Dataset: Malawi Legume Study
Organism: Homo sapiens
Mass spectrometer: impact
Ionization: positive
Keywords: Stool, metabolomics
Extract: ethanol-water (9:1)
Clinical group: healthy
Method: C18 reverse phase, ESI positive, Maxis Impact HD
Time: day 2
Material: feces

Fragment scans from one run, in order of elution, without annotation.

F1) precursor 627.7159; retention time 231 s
133.085 / 100; 89.058 / 97; 624.030 / 69; 188.104 / 33; 144.077 / 29; 221.140 / 25; 134.088 / 21; 177.111 / 20; 625.034 / 20; 622.027 / 19; 166.091 / 16; 199.128 / 16; 210.110 / 12; 232.130 / 12; 623.695 / 12; 80.056 / 11; 155.098 / 11; 243.158 / 11; 117.091 / 11; 252.171 / 11; 621.713 / 10; 254.140 / 10

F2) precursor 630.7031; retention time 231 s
133.085 / 100; 89.059 / 72; 221.140 / 57; 177.114 / 54; 166.091 / 30; 629.036 / 29; 124.080 / 23; 265.169 / 22; 102.066 / 22; 155.101 / 18; 254.143 / 18; 87.042 / 17; 623.692 / 17; 628.679 / 15; 243.152 / 14; 232.128 / 14; 80.052 / 12; 276.161 / 11; 164.101 / 11; 199.126 / 11; 144.077 / 10; 622.389 / 10

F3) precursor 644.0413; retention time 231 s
89.059 / 100; 133.087 / 87; 177.114 / 55; 144.077 / 47; 638.365 / 41; 641.003 / 39; 232.134 / 38; 638.035 / 35; 166.091 / 30; 210.120 / 29; 188.104 / 28; 243.157 / 26; 636.730 / 25; 221.136 / 24; 124.084 / 22; 642.396 / 21; 367.878 / 21; 639.031 / 17; 640.742 / 16; 298.169 / 15; 336.876 / 15; 613.336 / 15

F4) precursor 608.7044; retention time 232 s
133.086 / 100; 177.112 / 77; 89.061 / 43; 221.141 / 34; 146.092 / 27; 199.127 / 24; 102.068 / 17; 283.171 / 16; 80.054 / 15; 131.063 / 13; 145.100 / 12; 199.090 / 11; 299.936 / 11; 124.088 / 11; 166.088 / 11; 244.165 / 11; 219.128 / 11; 87.042 / 10; 193.080 / 10; 591.363 / 10; 331.860 / 10; 477.514 / 10

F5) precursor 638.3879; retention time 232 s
133.086 / 100; 177.112 / 82; 89.059 / 82; 221.139 / 23; 124.081 / 19; 155.101 / 18; 199.128 / 16; 146.095 / 14; 166.092 / 13; 131.070 / 13; 87.042 / 12; 254.147 / 10; 265.164 / 9; 107.072 / 9; 144.078 / 9; 309.190 / 9; 371.228 / 8; 168.108 / 8; 283.177 / 8; 636.726 / 8; 102.067 / 7; 353.220 / 7

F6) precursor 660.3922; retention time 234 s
133.088 / 100; 89.059 / 86; 177.109 / 55; 221.138 / 38; 232.128 / 29; 166.097 / 22; 146.094 / 21; 641.005 / 19; 144.078 / 18; 210.114 / 18; 102.067 / 15; 131.071 / 14; 371.213 / 14; 168.109 / 14; 134.087 / 13; 177.079 / 12; 350.182 / 12; 272.832 / 11; 365.871 / 11; 454.100 / 11; 167.083 / 11; 314.868 / 11

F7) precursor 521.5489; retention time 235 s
89.059 / 100; 133.085 / 65; 177.113 / 58; 144.078 / 32; 155.099 / 28; 166.089 / 26; 188.105 / 25; 168.109 / 23; 210.115 / 22; 124.082 / 21; 232.129 / 21; 102.067 / 19; 254.145 / 18; 298.169 / 18; 175.092 / 17; 221.142 / 17; 235.793 / 16; 265.152 / 14; 279.820 / 12; 191.771 / 11; 435.222 / 10; 148.005 / 9

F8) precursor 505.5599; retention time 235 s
133.086 / 100; 89.059 / 81; 177.112 / 62; 102.066 / 29; 146.094 / 28; 166.092 / 19; 168.106 / 18; 144.080 / 17; 188.105 / 16; 164.104 / 15; 80.055 / 15; 124.081 / 14; 210.120 / 14; 155.102 / 11; 232.124 / 10; 339.736 / 9; 175.086 / 9; 222.806 / 8; 298.151 / 8; 157.092 / 8; 460.369 / 8; 205.105 / 8

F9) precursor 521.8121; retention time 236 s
89.060 / 100; 133.086 / 91; 177.112 / 52; 124.081 / 42; 102.067 / 36; 155.100 / 32; 146.095 / 30; 221.139 / 24; 80.054 / 24; 232.130 / 22; 144.077 / 15; 199.127 / 13; 87.043 / 13; 265.165 / 13; 168.105 / 12; 243.154 / 9; 327.203 / 7; 134.087 / 7; 131.075 / 5; 188.102 / 5; 190.120 / 5; 166.089 / 5

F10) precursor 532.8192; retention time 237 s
133.086 / 100; 89.059 / 65; 177.112 / 51; 124.081 / 38; 102.067 / 25; 155.101 / 23; 146.094 / 20; 188.104 / 19; 80.054 / 16; 144.076 / 13; 221.141 / 13; 166.092 / 12; 199.127 / 12; 232.131 / 11; 254.141 / 9; 90.062 / 8; 210.113 / 8; 243.157 / 7; 137.067 / 6; 168.112 / 6; 87.040 / 5; 143.068 / 5

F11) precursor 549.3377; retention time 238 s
133.086 / 100; 89.058 / 68; 177.112 / 53; 146.094 / 43; 124.080 / 40; 102.068 / 35; 155.099 / 31; 188.103 / 27; 166.090 / 26; 87.043 / 25; 168.108 / 23; 243.151 / 19; 221.137 / 19; 144.077 / 17; 199.124 / 15; 80.055 / 12; 190.121 / 10; 232.128 / 8; 210.117 / 8; 236.121 / 7; 178.114 / 7; 137.064 / 7

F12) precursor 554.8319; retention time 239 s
133.086 / 100; 89.060 / 79; 177.112 / 48; 124.081 / 30; 102.067 / 22; 166.091 / 22; 188.102 / 21; 155.100 / 20; 80.053 / 19; 221.137 / 17; 146.093 / 15; 199.125 / 14; 144.077 / 12; 232.133 / 11; 168.108 / 9; 254.140 / 9; 87.041 / 8; 243.152 / 7; 265.166 / 7; 178.118 / 7; 131.068 / 7; 276.151 / 6

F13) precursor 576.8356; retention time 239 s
133.086 / 100; 89.059 / 86; 166.091 / 65; 177.111 / 44; 188.103 / 39; 232.132 / 38; 221.138 / 34; 144.078 / 31; 254.147 / 29; 146.093 / 27; 124.081 / 25; 80.054 / 22; 102.066 / 21; 210.115 / 18; 168.108 / 17; 235.792 / 15; 276.159 / 15; 175.090 / 15; 298.171 / 14; 117.090 / 12; 155.101 / 12; 265.146 / 11

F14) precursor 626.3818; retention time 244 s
623.032 / 100; 133.086 / 36; 624.035 / 29; 89.059 / 29; 177.113 / 28; 221.139 / 15; 124.082 / 8; 102.067 / 8; 166.092 / 7; 168.108 / 7; 144.078 / 7; 155.101 / 7; 146.093 / 6; 541.007 / 6; 243.151 / 6; 188.106 / 6; 199.126 / 5; 622.030 / 5; 210.117 / 5; 87.044 / 4; 287.171 / 4; 190.122 / 4

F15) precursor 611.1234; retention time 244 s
133.085 / 100; 89.059 / 58; 177.113 / 53; 146.095 / 26; 221.140 / 26; 155.101 / 25; 102.067 / 24; 124.081 / 21; 168.106 / 15; 80.054 / 14; 199.127 / 14; 87.043 / 13; 175.093 / 10; 243.149 / 9; 166.091 / 9; 117.093 / 7; 309.192 / 6; 210.113 / 6; 113.060 / 6; 131.073 / 5; 144.078 / 5; 395.225 / 5

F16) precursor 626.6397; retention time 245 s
623.035 / 100; 624.036 / 39; 133.086 / 21; 89.060 / 20; 177.113 / 12; 541.016 / 10; 221.142 / 6; 247.936 / 5; 478.992 / 5; 478.000 / 4; 245.942 / 4; 166.092 / 4; 87.045 / 4; 117.092 / 4; 289.944 / 4; 331.958 / 4; 199.128 / 4; 622.033 / 4; 559.028 / 4; 124.081 / 4; 393.969 / 3; 625.051 / 3

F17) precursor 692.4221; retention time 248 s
133.086 / 100; 89.059 / 91; 177.112 / 55; 221.138 / 26; 124.080 / 19; 102.069 / 19; 146.096 / 18; 168.108 / 18; 199.126 / 17; 117.091 / 14; 188.104 / 14; 87.043 / 13; 144.077 / 13; 155.100 / 13; 265.166 / 12; 243.153 / 11; 80.053 / 9; 166.091 / 9; 134.090 / 9; 232.132 / 7; 190.122 / 7; 276.153 / 7

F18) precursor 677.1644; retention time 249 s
133.086 / 100; 177.113 / 67; 89.058 / 63; 199.125 / 26; 146.094 / 24; 168.108 / 22; 221.139 / 20; 87.044 / 18; 155.099 / 18; 124.080 / 18; 80.055 / 16; 188.105 / 10; 243.151 / 10; 265.163 / 10; 190.121 / 9; 102.068 / 8; 113.060 / 7; 349.178 / 7; 212.133 / 7; 219.118 / 7; 117.090 / 6; 134.091 / 6

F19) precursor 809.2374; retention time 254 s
133.086 / 100; 177.112 / 78; 89.059 / 77; 221.140 / 42; 265.164 / 25; 199.126 / 23; 243.152 / 21; 124.080 / 20; 146.093 / 18; 87.043 / 18; 155.098 / 17; 168.107 / 16; 117.090 / 15; 80.054 / 10; 806.734 / 10; 807.719 / 9; 102.067 / 9; 212.133 / 9; 131.070 / 9; 287.178 / 9; 309.189 / 9; 175.095 / 8

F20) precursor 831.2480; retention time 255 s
133.085 / 100; 89.059 / 68; 177.112 / 68; 221.139 / 37; 87.043 / 19; 265.164 / 18; 243.152 / 18; 146.093 / 17; 199.125 / 17; 124.080 / 17; 828.739 / 13; 117.090 / 13; 155.099 / 12; 829.735 / 12; 309.192 / 11; 102.067 / 10; 828.989 / 10; 190.120 / 9; 80.054 / 9; 828.493 / 9; 175.096 / 8; 144.077 / 7

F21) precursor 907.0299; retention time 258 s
133.085 / 100; 89.059 / 94; 177.111 / 71; 221.139 / 35; 907.035 / 34; 87.043 / 21; 124.080 / 21; 146.094 / 16; 199.125 / 16; 265.164 / 15; 117.091 / 15; 243.152 / 14; 166.090 / 14; 175.096 / 13; 904.804 / 12; 904.554 / 11; 353.215 / 11; 144.077 / 11; 168.105 / 10; 309.190 / 9; 159.100 / 9; 905.045 / 9

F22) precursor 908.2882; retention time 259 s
133.084 / 100; 177.111 / 76; 89.058 / 65; 221.137 / 38; 265.160 / 21; 124.079 / 21; 199.123 / 19; 905.783 / 18; 906.034 / 18; 87.043 / 17; 117.089 / 17; 906.774 / 16; 243.149 / 15; 155.098 / 14; 168.104 / 13; 906.288 / 12; 146.093 / 12; 131.069 / 12; 190.118 / 11; 905.531 / 11; 309.186 / 10; 175.093 / 9

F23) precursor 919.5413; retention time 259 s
133.085 / 100; 89.058 / 67; 177.111 / 57; 221.136 / 26; 918.032 / 25; 124.079 / 19; 916.792 / 18; 917.042 / 18; 87.042 / 16; 265.164 / 16; 917.779 / 15; 917.297 / 13; 144.075 / 11; 199.126 / 11; 243.153 / 11; 117.089 / 10; 916.533 / 10; 166.089 / 10; 113.058 / 9; 131.068 / 9; 102.068 / 8; 80.053 / 8

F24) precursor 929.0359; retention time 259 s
133.085 / 100; 89.058 / 83; 177.110 / 66; 929.039 / 49; 221.137 / 30; 124.080 / 22; 265.162 / 22; 166.089 / 21; 144.075 / 19; 87.043 / 17; 243.149 / 16; 188.101 / 16; 117.089 / 16; 926.561 / 14; 926.811 / 14; 146.093 / 12; 199.123 / 11; 155.099 / 11; 102.068 / 10; 161.116 / 9; 131.068 / 9; 287.176 / 9

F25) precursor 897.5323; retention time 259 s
133.084 / 100; 89.058 / 77; 177.110 / 41; 221.137 / 31; 117.092 / 19; 124.080 / 18; 146.093 / 16; 168.106 / 15; 265.162 / 15; 87.042 / 14; 243.149 / 14; 896.021 / 13; 199.122 / 11; 131.069 / 10; 80.054 / 10; 212.136 / 10; 102.067 / 10; 895.028 / 9; 895.276 / 9; 309.189 / 8; 190.118 / 8; 894.792 / 7

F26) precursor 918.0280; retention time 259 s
133.084 / 100; 89.058 / 87; 177.111 / 64; 221.138 / 26; 87.043 / 25; 124.080 / 22; 918.024 / 18; 199.124 / 18; 117.090 / 15; 265.163 / 15; 155.098 / 14; 243.149 / 14; 131.068 / 12; 287.176 / 11; 175.095 / 11; 166.088 / 10; 146.092 / 10; 102.067 / 10; 915.804 / 9; 188.101 / 9; 915.552 / 9; 309.190 / 9

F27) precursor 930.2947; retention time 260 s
133.083 / 100; 177.109 / 70; 89.057 / 67; 221.135 / 32; 928.042 / 24; 265.159 / 20; 199.123 / 18; 117.089 / 18; 87.042 / 18; 927.792 / 17; 124.079 / 14; 309.185 / 14; 243.149 / 14; 102.065 / 14; 928.778 / 14; 928.291 / 14; 168.102 / 11; 928.537 / 10; 927.534 / 9; 190.115 / 9; 146.091 / 9; 134.086 / 9

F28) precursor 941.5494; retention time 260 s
133.084 / 100; 89.057 / 91; 177.108 / 53; 221.134 / 34; 940.036 / 28; 939.789 / 27; 938.802 / 20; 939.296 / 19; 939.052 / 17; 265.158 / 16; 87.042 / 16; 938.543 / 15; 243.150 / 14; 166.087 / 14; 199.121 / 14; 309.184 / 14; 155.096 / 14; 939.534 / 13; 188.101 / 12; 124.079 / 11; 102.065 / 10; 190.118 / 9

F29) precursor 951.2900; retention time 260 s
133.083 / 100; 89.057 / 76; 177.110 / 44; 951.296 / 32; 221.133 / 23; 949.551 / 19; 87.041 / 18; 144.075 / 17; 166.087 / 17; 124.079 / 17; 243.145 / 14; 948.817 / 13; 949.060 / 12; 168.103 / 12; 265.158 / 10; 117.089 / 10; 199.121 / 10; 949.277 / 10; 131.067 / 9; 146.091 / 9; 947.539 / 9; 102.065 / 9

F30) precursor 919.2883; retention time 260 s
133.084 / 100; 89.058 / 72; 177.110 / 50; 221.138 / 35; 87.042 / 21; 124.078 / 20; 243.147 / 20; 917.032 / 19; 102.065 / 17; 168.103 / 15; 117.088 / 14; 265.161 / 13; 131.066 / 12; 80.054 / 11; 146.092 / 11; 144.077 / 11; 199.121 / 10; 917.774 / 10; 299.131 / 10; 916.803 / 8; 155.093 / 7; 916.535 / 7

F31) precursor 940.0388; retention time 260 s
133.083 / 100; 89.057 / 84; 177.109 / 65; 221.135 / 37; 940.034 / 32; 265.160 / 21; 124.079 / 19; 243.146 / 18; 155.095 / 18; 102.066 / 16; 87.041 / 14; 117.088 / 13; 146.092 / 13; 166.085 / 13; 937.815 / 12; 131.067 / 12; 188.101 / 12; 190.116 / 11; 937.566 / 11; 161.116 / 10; 353.205 / 10; 283.173 / 10

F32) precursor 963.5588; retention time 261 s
133.083 / 100; 89.057 / 70; 177.108 / 61; 962.040 / 37; 221.134 / 29; 960.807 / 29; 961.309 / 27; 961.797 / 27; 961.059 / 26; 87.040 / 20; 265.160 / 18; 960.563 / 16; 961.549 / 14; 199.122 / 14; 243.148 / 13; 131.067 / 13; 117.089 / 13; 124.077 / 12; 166.088 / 11; 80.052 / 11; 168.105 / 10; 959.824 / 10

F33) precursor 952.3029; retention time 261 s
133.082 / 100; 89.057 / 80; 177.109 / 50; 221.133 / 31; 950.300 / 25; 265.160 / 24; 243.148 / 21; 950.048 / 21; 87.042 / 20; 117.089 / 17; 949.808 / 17; 134.085 / 16; 124.078 / 16; 166.088 / 15; 102.066 / 13; 309.187 / 13; 144.072 / 13; 949.527 / 12; 287.175 / 12; 950.786 / 12; 146.090 / 11; 168.106 / 11

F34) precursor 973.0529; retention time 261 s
133.084 / 100; 89.058 / 73; 177.107 / 45; 973.048 / 38; 87.040 / 26; 265.160 / 24; 221.133 / 21; 124.078 / 19; 146.092 / 19; 970.824 / 18; 166.089 / 16; 243.146 / 15; 134.087 / 12; 102.063 / 11; 168.102 / 11; 175.091 / 10; 970.552 / 10; 971.067 / 10; 117.090 / 10; 188.101 / 9; 113.055 / 9; 283.168 / 8

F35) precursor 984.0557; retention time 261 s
133.084 / 100; 89.057 / 65; 177.110 / 45; 984.052 / 22; 144.075 / 16; 221.132 / 15; 166.086 / 14; 981.842 / 13; 265.159 / 13; 175.090 / 13; 982.094 / 12; 134.086 / 12; 982.324 / 12; 199.120 / 12; 981.572 / 12; 188.099 / 11; 80.052 / 10; 309.185 / 9; 980.569 / 7; 87.040 / 7; 178.115 / 7; 113.058 / 7

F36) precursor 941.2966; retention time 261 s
133.083 / 100; 89.057 / 95; 177.108 / 63; 221.139 / 42; 87.041 / 33; 939.789 / 21; 265.155 / 20; 199.124 / 18; 190.116 / 16; 939.050 / 15; 144.074 / 15; 939.289 / 15; 124.077 / 14; 80.052 / 12; 353.208 / 12; 485.285 / 11; 161.115 / 11; 287.175 / 10; 938.542 / 10; 117.085 / 10; 937.807 / 9; 939.549 / 9

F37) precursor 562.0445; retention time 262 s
133.083 / 100; 89.057 / 83; 177.109 / 66; 124.078 / 51; 146.091 / 39; 102.065 / 38; 155.096 / 30; 80.052 / 26; 221.134 / 25; 168.104 / 19; 87.041 / 17; 199.122 / 17; 166.086 / 11; 188.100 / 10; 190.117 / 9; 117.088 / 8; 144.074 / 7; 243.147 / 7; 265.159 / 7; 134.086 / 6; 175.091 / 5; 210.112 / 5

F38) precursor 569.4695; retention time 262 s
133.083 / 100; 89.057 / 88; 177.109 / 59; 124.078 / 46; 102.065 / 40; 146.091 / 38; 155.096 / 24; 80.052 / 24; 221.134 / 24; 199.122 / 20; 87.041 / 18; 168.104 / 18; 166.087 / 10; 144.074 / 9; 188.100 / 8; 190.116 / 8; 243.148 / 7; 265.159 / 7; 131.067 / 7; 117.089 / 6; 210.113 / 6; 175.091 / 6

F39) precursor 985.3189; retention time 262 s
133.083 / 100; 89.057 / 93; 177.109 / 73; 124.079 / 34; 221.135 / 32; 102.065 / 28; 982.825 / 23; 983.071 / 22; 309.184 / 16; 188.099 / 16; 265.157 / 16; 144.075 / 16; 117.090 / 14; 87.042 / 14; 80.052 / 13; 175.094 / 13; 243.146 / 12; 179.122 / 12; 983.812 / 12; 201.107 / 11; 982.075 / 11; 981.567 / 11

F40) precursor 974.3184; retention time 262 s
133.082 / 100; 89.057 / 62; 177.109 / 31; 124.079 / 28; 221.136 / 27; 146.091 / 22; 972.801 / 21; 971.822 / 20; 87.043 / 20; 972.311 / 18; 113.057 / 16; 972.071 / 15; 102.067 / 14; 972.564 / 13; 970.839 / 13; 80.053 / 12; 265.161 / 11; 190.115 / 11; 117.089 / 11; 971.083 / 10; 168.101 / 10; 971.563 / 10

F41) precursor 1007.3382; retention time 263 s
133.084 / 100; 89.057 / 75; 177.108 / 55; 1004.833 / 41; 1005.093 / 36; 221.135 / 36; 243.147 / 34; 1005.831 / 28; 87.042 / 22; 124.080 / 21; 1005.323 / 21; 1004.572 / 21; 166.086 / 17; 1005.589 / 17; 397.244 / 12; 1004.355 / 12; 1004.098 / 12; 212.129 / 12; 582.848 / 11; 1003.845 / 11; 117.090 / 11; 309.186 / 11

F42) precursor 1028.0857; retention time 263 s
89.057 / 100; 133.083 / 89; 177.109 / 55; 1028.090 / 36; 1025.859 / 32; 144.074 / 28; 117.090 / 24; 87.041 / 24; 221.135 / 20; 265.158 / 19; 166.087 / 19; 134.087 / 18; 188.100 / 17; 155.095 / 16; 1025.613 / 16; 131.065 / 15; 210.111 / 15; 965.547 / 15; 146.093 / 15; 124.079 / 14; 1026.121 / 14; 1010.547 / 13

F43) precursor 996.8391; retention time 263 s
133.084 / 100; 89.058 / 81; 177.108 / 51; 124.081 / 35; 144.076 / 32; 994.081 / 28; 993.815 / 24; 146.090 / 23; 243.147 / 22; 995.054 / 22; 188.102 / 20; 221.136 / 20; 993.582 / 19; 87.041 / 19; 117.087 / 18; 265.167 / 18; 115.073 / 16; 995.323 / 16; 80.053 / 15; 113.057 / 15; 485.290 / 13; 994.322 / 13

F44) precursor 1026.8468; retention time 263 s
89.058 / 100; 133.083 / 89; 177.108 / 69; 1026.860 / 42; 102.066 / 25; 265.163 / 24; 87.043 / 24; 124.080 / 24; 146.093 / 23; 1024.609 / 21; 175.089 / 21; 251.079 / 19; 168.103 / 18; 428.245 / 17; 309.190 / 15; 232.127 / 15; 155.096 / 14; 1024.369 / 14; 166.085 / 14; 117.087 / 13; 131.068 / 13; 144.074 / 13

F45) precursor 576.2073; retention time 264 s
133.085 / 100; 89.058 / 80; 177.110 / 70; 124.079 / 49; 102.066 / 42; 146.092 / 35; 80.053 / 31; 155.098 / 25; 221.136 / 22; 168.106 / 19; 199.124 / 17; 87.042 / 16; 243.150 / 9; 166.089 / 9; 190.118 / 9; 117.090 / 8; 144.077 / 8; 188.101 / 7; 131.067 / 6; 265.161 / 6; 175.093 / 6; 134.087 / 6

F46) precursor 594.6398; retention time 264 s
133.085 / 100; 89.058 / 84; 177.110 / 64; 124.079 / 49; 146.093 / 38; 102.066 / 37; 221.137 / 27; 80.053 / 24; 168.106 / 24; 155.098 / 20; 199.123 / 20; 87.042 / 18; 166.088 / 11; 188.100 / 11; 144.075 / 11; 243.150 / 8; 117.090 / 8; 190.118 / 8; 265.162 / 8; 210.115 / 8; 131.068 / 6; 178.114 / 6

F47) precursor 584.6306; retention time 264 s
133.084 / 100; 89.058 / 77; 177.111 / 58; 124.079 / 50; 102.066 / 37; 146.093 / 36; 155.098 / 28; 80.053 / 25; 221.137 / 23; 168.105 / 21; 87.043 / 19; 199.123 / 19; 188.101 / 10; 144.075 / 8; 190.118 / 8; 117.089 / 8; 131.068 / 7; 243.149 / 7; 166.089 / 6; 265.161 / 6; 134.088 / 6; 210.114 / 5

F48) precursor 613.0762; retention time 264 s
133.085 / 100; 89.058 / 88; 177.110 / 61; 124.079 / 35; 146.093 / 31; 102.067 / 30; 221.137 / 26; 87.043 / 20; 80.053 / 17; 155.098 / 17; 188.102 / 17; 144.076 / 16; 166.089 / 16; 199.124 / 15; 168.105 / 14; 117.090 / 12; 190.119 / 11; 243.150 / 9; 131.069 / 8; 254.142 / 8; 134.088 / 8; 265.160 / 8

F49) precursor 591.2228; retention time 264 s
133.085 / 100; 89.058 / 90; 177.111 / 74; 124.079 / 50; 146.093 / 42; 102.067 / 38; 155.097 / 31; 80.054 / 28; 221.137 / 23; 168.106 / 22; 87.043 / 17; 199.124 / 16; 166.089 / 11; 144.076 / 10; 190.119 / 10; 117.090 / 10; 188.103 / 10; 131.069 / 7; 175.093 / 7; 243.150 / 7; 210.114 / 7; 232.127 / 7

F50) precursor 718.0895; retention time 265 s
133.085 / 100; 89.058 / 83; 177.111 / 71; 124.079 / 31; 102.067 / 25; 221.137 / 24; 87.043 / 23; 146.093 / 22; 166.090 / 16; 155.099 / 16; 117.090 / 16; 199.124 / 15; 144.076 / 15; 265.163 / 14; 188.101 / 14; 232.129 / 12; 80.053 / 10; 168.105 / 9; 243.152 / 9; 175.096 / 9; 210.115 / 8; 190.120 / 8

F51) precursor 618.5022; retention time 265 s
133.085 / 100; 89.058 / 90; 177.111 / 71; 124.080 / 50; 146.093 / 37; 102.067 / 29; 540.001 / 27; 155.098 / 26; 221.138 / 25; 199.125 / 22; 80.053 / 21; 168.106 / 21; 87.043 / 18; 144.076 / 15; 166.089 / 15; 393.969 / 13; 558.012 / 12; 188.102 / 12; 245.935 / 12; 331.951 / 11; 190.119 / 11; 117.090 / 11

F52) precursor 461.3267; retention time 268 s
461.321 / 100; 89.058 / 21; 299.142 / 14; 133.075 / 13; 164.110 / 13; 367.228 / 12; 369.656 / 12; 102.066 / 11; 445.327 / 11; 159.008 / 10; 175.146 / 10; 237.161 / 9; 390.030 / 9; 237.967 / 9; 276.204 / 9; 358.067 / 9; 365.326 / 9; 287.950 / 8; 322.264 / 8; 343.101 / 8; 459.204 / 8; 377.107 / 8

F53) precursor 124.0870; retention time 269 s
124.086 / 100; 124.066 / 18; 123.090 / 12; 123.045 / 7

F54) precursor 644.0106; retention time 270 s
644.012 / 100; 89.059 / 83; 133.087 / 75; 177.112 / 63; 146.095 / 44; 124.082 / 36; 168.107 / 32; 188.104 / 30; 221.141 / 27; 199.127 / 26; 80.054 / 20; 166.089 / 19; 155.099 / 18; 144.076 / 16; 102.067 / 16; 175.093 / 15; 243.151 / 14; 210.116 / 14; 221.119 / 13; 641.014 / 11; 178.120 / 11; 117.093 / 11

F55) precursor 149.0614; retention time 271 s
149.059 / 100; 105.033 / 15; 116.985 / 6; 128.846 / 5; 91.057 / 4

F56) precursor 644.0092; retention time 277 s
644.011 / 100; 177.113 / 84; 89.059 / 78; 133.087 / 45; 102.068 / 43; 124.081 / 29; 146.094 / 25; 155.097 / 24; 221.137 / 24; 168.107 / 21; 641.014 / 21; 210.114 / 18; 117.087 / 15; 212.134 / 15; 393.210 / 14; 526.259 / 14; 80.053 / 14; 166.093 / 13; 199.138 / 13; 265.166 / 13; 232.132 / 13; 144.082 / 12

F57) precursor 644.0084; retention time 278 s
644.008 / 100; 133.086 / 51; 89.058 / 24; 102.066 / 20; 177.111 / 15; 117.090 / 14; 146.095 / 13; 124.078 / 12; 640.999 / 12; 199.122 / 11; 144.073 / 10; 243.157 / 10; 168.107 / 9; 232.126 / 9; 188.095 / 8; 221.139 / 7; 155.098 / 7; 605.238 / 7; 159.100 / 6; 80.055 / 6; 265.164 / 6; 87.045 / 6

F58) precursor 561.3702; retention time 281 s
89.060 / 100; 133.085 / 66; 177.111 / 55; 80.054 / 32; 276.823 / 28; 325.683 / 21; 367.331 / 20; 231.052 / 20; 166.086 / 19; 347.047 / 19; 146.093 / 18; 265.026 / 18; 142.095 / 18; 142.937 / 18; 325.861 / 18; 383.083 / 18; 558.326 / 17; 239.949 / 17; 322.182 / 17; 367.365 / 17; 410.800 / 17; 507.075 / 17

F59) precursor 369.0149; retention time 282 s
349.003 / 100; 289.002 / 43; 229.920 / 32; 369.017 / 32; 307.977 / 27; 123.058 / 25; 330.841 / 25; 227.203 / 25; 242.972 / 23; 245.975 / 23; 340.019 / 23; 193.155 / 22; 206.032 / 22; 125.096 / 22; 205.187 / 22; 224.130 / 21; 367.225 / 21; 137.069 / 20; 310.153 / 20; 149.090 / 18; 228.972 / 18; 246.923 / 18

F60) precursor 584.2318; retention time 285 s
297.122 / 100; 298.129 / 37; 133.084 / 24; 299.136 / 19; 89.058 / 14; 238.111 / 13; 124.080 / 12; 555.259 / 10; 558.015 / 10; 177.114 / 8; 270.129 / 8; 358.156 / 8; 188.098 / 8; 146.092 / 7; 183.091 / 7; 209.111 / 7; 175.096 / 7; 436.185 / 7; 463.210 / 7; 274.968 / 6; 131.075 / 6; 155.105 / 6

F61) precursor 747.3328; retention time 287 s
299.142 / 100; 461.200 / 38; 300.141 / 30; 462.200 / 20; 622.032 / 16; 89.061 / 12; 225.105 / 8; 463.193 / 8; 271.146 / 6; 654.942 / 6; 243.156 / 6; 214.986 / 5; 278.960 / 5; 320.186 / 5; 322.868 / 5; 669.547 / 5; 700.962 / 5; 223.140 / 5; 461.128 / 5; 463.041 / 5; 161.116 / 5; 227.160 / 5

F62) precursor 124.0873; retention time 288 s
124.085 / 100; 83.058 / 10; 117.958 / 5; 84.959 / 4; 84.046 / 4

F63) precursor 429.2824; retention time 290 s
429.281 / 100; 413.310 / 35; 297.107 / 14; 367.301 / 14; 288.135 / 12; 404.039 / 12; 367.271 / 10; 427.348 / 10; 133.065 / 10; 293.947 / 10; 98.066 / 10; 119.087 / 9; 319.920 / 9; 105.067 / 9; 99.989 / 9; 181.041 / 9; 129.053 / 8; 127.111 / 8; 306.902 / 8; 323.216 / 7; 134.109 / 7; 227.176 / 7
